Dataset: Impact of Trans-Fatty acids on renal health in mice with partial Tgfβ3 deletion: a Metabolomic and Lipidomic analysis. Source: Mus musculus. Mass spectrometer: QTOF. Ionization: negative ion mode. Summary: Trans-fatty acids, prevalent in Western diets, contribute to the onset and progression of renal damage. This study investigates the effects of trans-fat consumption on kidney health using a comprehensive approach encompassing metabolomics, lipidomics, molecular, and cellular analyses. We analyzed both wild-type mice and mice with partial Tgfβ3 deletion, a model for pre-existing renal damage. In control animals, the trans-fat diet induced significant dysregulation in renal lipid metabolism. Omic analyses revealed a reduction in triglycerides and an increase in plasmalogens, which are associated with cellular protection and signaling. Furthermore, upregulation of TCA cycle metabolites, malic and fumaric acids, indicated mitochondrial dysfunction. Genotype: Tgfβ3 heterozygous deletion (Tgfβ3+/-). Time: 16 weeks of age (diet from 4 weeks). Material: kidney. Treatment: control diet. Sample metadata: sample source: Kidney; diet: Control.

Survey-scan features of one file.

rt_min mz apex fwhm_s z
33.20 228.964 9.0e2 30 -
33.22 192.929 2.9e3 31 -
33.27 260.917 1.2e3 46 -
33.28 926.950 1.3e3 129 -
33.28 173.909 1.2e3 34 -
33.30 140.900 2.0e3 90 -
33.32 1023.975 2.6e3 144 -
33.32 692.958 2.0e3 97 -
33.32 776.960 1.5e3 94 -
33.32 826.956 1.4e3 147 -
33.33 213.015 9.0e2 17 -
33.35 217.952 1.4e3 30 -
33.37 806.973 1.2e3 117 -
33.37 203.972 9.9e2 33 -
33.37 353.927 8.6e2 34 -
33.38 145.895 2.1e3 86 -
33.38 742.954 1.6e3 167 -
33.40 349.903 1.2e3 10 -
33.40 660.822 1.1e3 75 -
33.40 540.821 9.5e2 9 -
33.40 1026.943 9.3e2 38 -
33.40 526.852 8.8e2 27 -
33.42 258.916 3.2e3 37 -
33.42 144.943 1.5e3 44 -
33.42 144.959 1.4e3 21 -
33.42 472.834 1.3e3 8 -
33.42 140.995 1.2e3 186 -
33.42 728.811 8.7e2 41 -
33.43 336.860 2.1e3 10 -
33.43 207.968 2.0e3 53 -
33.43 303.913 1.9e3 8 -
33.43 524.849 1.7e3 16 -
33.43 142.896 1.7e3 40 -
33.43 188.947 1.6e3 16 -
33.43 176.909 1.5e3 86 -
33.43 188.933 1.4e3 14 -
33.43 187.942 1.4e3 14 -
33.43 57.962 1.3e3 12 -
33.43 592.837 1.3e3 15 -
33.43 670.778 1.1e3 5 -
33.43 390.873 1.0e3 24 -
33.45 160.977 3.4e3 14 -
33.45 440.887 2.8e3 7 -
33.45 272.959 2.7e3 7 -
33.45 456.861 2.1e3 14 -
33.45 324.884 1.9e3 21 -
33.45 508.876 1.7e3 10 -
33.45 335.862 1.6e3 9 -
33.45 262.937 1.4e3 6 -
33.45 274.958 1.4e3 8 -
33.45 424.911 1.3e3 8 -
33.45 576.862 1.3e3 22 -
33.45 722.789 1.1e3 8 -
33.45 602.793 1.1e3 8 -
33.45 706.817 1.1e3 7 -
33.45 273.961 1.1e3 4 -
33.47 388.874 2.8e3 11 -
33.47 306.912 2.7e3 7 -
33.47 70.999 2.5e3 10 -
33.47 570.845 2.5e3 7 -
33.47 502.859 2.2e3 7 -
33.47 276.896 2.0e3 9 -
33.47 654.807 1.6e3 6 -
33.47 318.892 1.4e3 6 -
33.47 638.831 1.4e3 7 -
33.47 1072.927 1.2e3 61 -
33.47 554.869 1.1e3 6 -
33.47 648.790 1.1e3 4 -
33.47 952.946 9.0e2 26 -
33.48 372.901 3.5e3 8 -
33.48 278.913 3.4e3 7 -
33.48 418.894 3.2e3 7 1
33.48 450.845 3.0e3 7 -
33.48 160.989 2.9e3 19 -
33.48 86.977 2.5e3 8 -
33.48 136.863 2.4e3 10 -
33.48 586.820 2.4e3 7 -
33.48 94.917 2.4e3 20 -
33.48 166.924 2.2e3 10 -
33.48 308.907 2.1e3 7 -
33.48 178.951 2.0e3 9 -
33.48 134.961 1.8e3 6 -
33.48 518.832 1.7e3 8 -
33.48 61.989 1.6e3 12 -
33.48 356.924 1.5e3 8 -
33.48 231.931 1.3e3 17 -
33.48 256.894 1.3e3 16 -
33.48 296.882 1.2e3 4 -
33.48 232.894 1.2e3 7 -
33.48 1165.985 1.1e3 14 -
33.48 386.854 1.1e3 6 -
33.48 1122.924 1.1e3 53 -
33.48 449.849 1.0e3 5 -
33.48 622.854 1.0e3 4 -
33.48 580.802 9.9e2 4 -
33.50 305.922 3.4e3 4 -
33.50 294.885 3.1e3 10 -
33.50 850.952 2.9e3 31 -
33.50 90.905 2.9e3 23 -
33.50 122.933 2.3e3 17 -
